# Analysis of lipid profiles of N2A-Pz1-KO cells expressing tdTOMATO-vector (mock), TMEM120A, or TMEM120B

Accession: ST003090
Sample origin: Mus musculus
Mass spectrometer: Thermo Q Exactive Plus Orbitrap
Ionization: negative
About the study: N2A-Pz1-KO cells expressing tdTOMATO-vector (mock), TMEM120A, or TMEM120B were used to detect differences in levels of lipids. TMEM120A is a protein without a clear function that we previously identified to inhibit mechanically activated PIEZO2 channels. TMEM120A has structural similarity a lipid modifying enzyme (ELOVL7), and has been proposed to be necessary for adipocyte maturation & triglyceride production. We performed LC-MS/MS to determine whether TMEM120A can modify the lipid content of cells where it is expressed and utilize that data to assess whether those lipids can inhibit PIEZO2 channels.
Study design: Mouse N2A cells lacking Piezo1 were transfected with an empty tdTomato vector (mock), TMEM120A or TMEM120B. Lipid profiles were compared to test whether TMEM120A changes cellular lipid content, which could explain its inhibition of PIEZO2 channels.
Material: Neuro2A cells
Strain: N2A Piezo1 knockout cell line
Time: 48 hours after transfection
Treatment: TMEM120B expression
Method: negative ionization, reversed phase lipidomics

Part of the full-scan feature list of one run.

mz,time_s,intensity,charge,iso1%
538.4917,753,4.8e4,-,-
431.2834,753,4.4e4,-,-
839.5520,754,1.7e5,-,-
777.5481,754,5.6e4,-,-
318.2537,754,4.7e4,-,-
722.4976,755,1.1e5,-,-
638.4274,755,8.6e4,1,50
785.5359,755,5.9e4,-,-
612.4121,755,5.6e4,-,-
481.0213,755,4.5e4,-,-
215.0924,755,4.3e4,-,-
832.5150,755,2.9e5,-,-
655.4213,755,2.0e5,1,40
441.3200,755,1.5e5,-,-
708.4470,755,1.3e5,1,44
867.5420,755,1.2e5,-,-
636.3883,755,7.6e4,-,-
727.4539,755,6.2e4,-,-
945.5145,755,5.8e4,1,47
880.5359,755,5.4e4,-,-
361.2573,756,1.9e5,-,-
257.2394,756,9.4e4,-,-
824.5570,756,8.8e4,-,-
733.5033,756,7.5e4,-,-
960.7678,756,7.3e4,1,63
440.3235,756,7.0e4,-,-
720.4822,756,5.5e4,-,-
831.4961,756,4.7e4,-,-
798.5349,756,1.3e5,1,61
417.2984,756,1.3e5,-,-
900.5223,756,1.2e5,-,-
453.4060,756,1.1e5,1,39
739.4889,756,9.3e4,-,-
779.5294,756,4.5e4,-,-
680.4158,756,4.2e4,-,-
664.4192,757,1.5e5,-,-
796.5232,757,8.7e4,-,-
478.3182,757,8.5e4,-,-
862.5467,757,6.8e4,-,-
868.5451,757,6.5e4,-,-
442.3233,757,4.9e4,-,-
837.2814,757,4.2e4,-,-
911.5532,757,2.7e5,1,49
298.2831,757,2.3e5,-,-
712.4700,757,1.0e5,-,-
938.5453,757,6.9e4,-,-
936.5554,757,6.7e4,-,-
835.3077,757,6.1e4,-,-
733.9241,757,6.1e4,-,-
847.5367,758,2.4e5,1,51
823.5360,758,7.6e4,-,-
379.2828,758,6.0e4,-,-
958.5216,758,5.8e4,-,-
261.0243,758,5.0e4,-,-
740.4923,758,5.0e4,-,-
797.5760,758,4.8e4,-,-
645.4499,758,3.3e5,1,39
871.5371,758,2.2e5,1,59
819.5409,758,1.3e5,1,43
748.4777,758,1.3e5,-,-
718.5038,758,9.3e4,-,-
611.4086,758,9.3e4,-,-
206.0070,758,9.1e4,-,-
234.9758,758,7.9e4,-,-
778.5262,758,7.7e4,-,-
743.5565,758,7.2e4,-,-
233.0448,758,5.4e4,-,-
982.5254,758,4.1e4,-,-
397.3322,759,2.2e5,-,-
739.5232,759,9.2e4,-,-
935.2575,759,4.9e4,-,-
861.5440,759,2.5e5,-,-
935.5524,759,1.4e5,-,-
640.6249,759,6.1e4,-,-
228.2049,759,4.2e4,-,-
796.5729,760,1.3e5,-,-
937.5419,760,1.2e5,-,-
749.4809,760,5.8e4,-,-
842.5760,760,9.4e4,-,-
959.0233,760,5.8e4,-,-
364.3219,760,4.5e4,-,-
893.5573,761,9.7e4,-,-
398.3355,761,7.0e4,-,-
821.5825,761,5.4e4,-,-
840.5550,762,5.7e4,-,-
646.4062,762,4.9e4,-,-
564.4034,762,3.3e5,1,35
841.5725,762,2.1e5,-,-
692.4883,762,1.7e5,1,42
761.5358,762,9.8e4,-,-
999.5428,762,7.6e4,1,60
830.4970,762,6.0e4,-,-
735.5212,762,5.8e4,-,-
923.5737,762,5.7e4,-,-
226.0576,763,2.4e5,-,-
918.5425,763,2.1e5,1,36
941.5419,763,1.5e5,1,67
951.5623,763,7.0e4,1,75
745.5503,763,5.1e4,-,-
803.5075,763,4.8e4,-,-
690.4364,763,4.4e4,-,-
255.1966,763,6.2e4,-,-
734.4982,763,4.5e4,-,-
872.5669,763,4.5e4,-,-
491.0429,763,4.1e4,-,-
897.5523,764,1.7e5,1,54
1063.6910,764,6.0e4,1,71
705.5086,764,5.0e4,-,-
1123.7140,764,1.3e5,1,80
937.5673,764,1.1e5,-,-
792.5205,764,8.3e4,-,-
894.5608,764,5.0e4,-,-
845.5385,765,1.8e5,1,34
847.5550,765,9.7e4,-,-
926.5368,765,7.8e4,1,74
257.2398,765,7.7e4,-,-
750.5416,765,6.9e4,-,-
327.1804,765,4.2e4,-,-
290.9687,765,6.8e4,-,-
911.5264,765,5.7e4,-,-
723.5063,765,4.8e4,-,-
765.5400,766,1.1e5,-,-
501.3581,766,1.0e5,-,-
605.4548,766,8.3e4,-,-
794.5568,766,6.0e4,-,-
831.5285,766,5.3e4,-,-
766.5625,766,5.2e4,-,-
804.5409,766,4.9e4,-,-
871.5642,766,1.9e5,-,-
744.5191,766,5.9e4,-,-
986.7829,766,4.2e4,-,-
808.5727,767,1.2e5,-,-
865.5046,767,9.4e4,-,-
227.1652,767,6.3e4,-,-
830.5731,767,4.2e4,-,-
564.3442,767,2.6e5,-,-
1025.5587,767,1.8e5,1,61
738.4858,767,1.0e5,-,-
746.5070,767,9.5e4,-,-
765.5061,767,9.3e4,1,43
938.5709,767,7.5e4,-,-
772.5224,767,6.2e4,-,-
666.3983,767,6.0e4,-,-
523.3258,767,4.1e4,-,-
407.2954,768,2.6e5,-,-
667.5126,768,2.0e5,-,-
822.5874,768,1.1e5,-,-
672.4684,768,7.7e4,-,-
919.5099,768,5.5e4,-,-
1005.5721,768,5.5e4,-,-
502.3614,768,5.3e4,-,-
881.5556,768,5.2e4,-,-
695.4671,768,4.6e4,-,-
897.5762,768,4.1e4,-,-
622.3726,769,9.0e4,1,37
346.1770,769,6.2e4,-,-
809.5767,769,6.0e4,-,-
313.1644,769,4.6e4,-,-
864.5019,769,1.6e5,-,-
361.3109,769,1.4e5,-,-
228.0574,769,5.1e4,-,-
591.4778,769,4.6e4,-,-
787.5513,770,2.1e5,-,-
233.0453,770,6.5e4,-,-
837.2813,770,5.9e4,-,-
567.4822,770,5.7e4,-,-
732.5276,770,5.2e4,-,-
756.5658,770,4.6e4,-,-
946.5322,770,4.6e4,-,-
333.2797,770,4.4e4,-,-
671.4651,770,1.7e5,-,-
859.6073,770,8.6e4,-,-
408.2987,770,8.4e4,-,-
820.5726,770,7.6e4,-,-
569.4533,770,6.8e4,-,-
650.4035,770,6.4e4,-,-
412.2855,770,4.9e4,-,-
593.4055,770,4.3e4,-,-
865.5654,771,1.6e5,-,-
668.5157,771,5.5e4,-,-
542.4339,771,4.7e4,-,-
832.5328,771,4.6e4,-,-
842.5203,771,4.1e4,-,-
734.9317,771,2.5e5,2,90
1049.5578,771,2.3e5,-,-
889.5647,771,1.9e5,-,-
565.3476,771,1.1e5,-,-
905.5588,771,5.8e4,-,-
1030.5755,771,5.5e4,-,-
933.2867,771,5.4e4,-,-
985.4788,771,4.8e4,-,-
731.5239,772,1.3e5,-,-
566.4787,772,1.3e5,-,-
991.5563,772,6.9e4,-,-
204.9403,772,5.4e4,-,-
349.3110,772,4.8e4,-,-
823.5912,772,4.5e4,-,-
239.0597,772,4.5e4,-,-
239.0940,772,4.3e4,-,-
834.3049,772,2.5e5,-,-
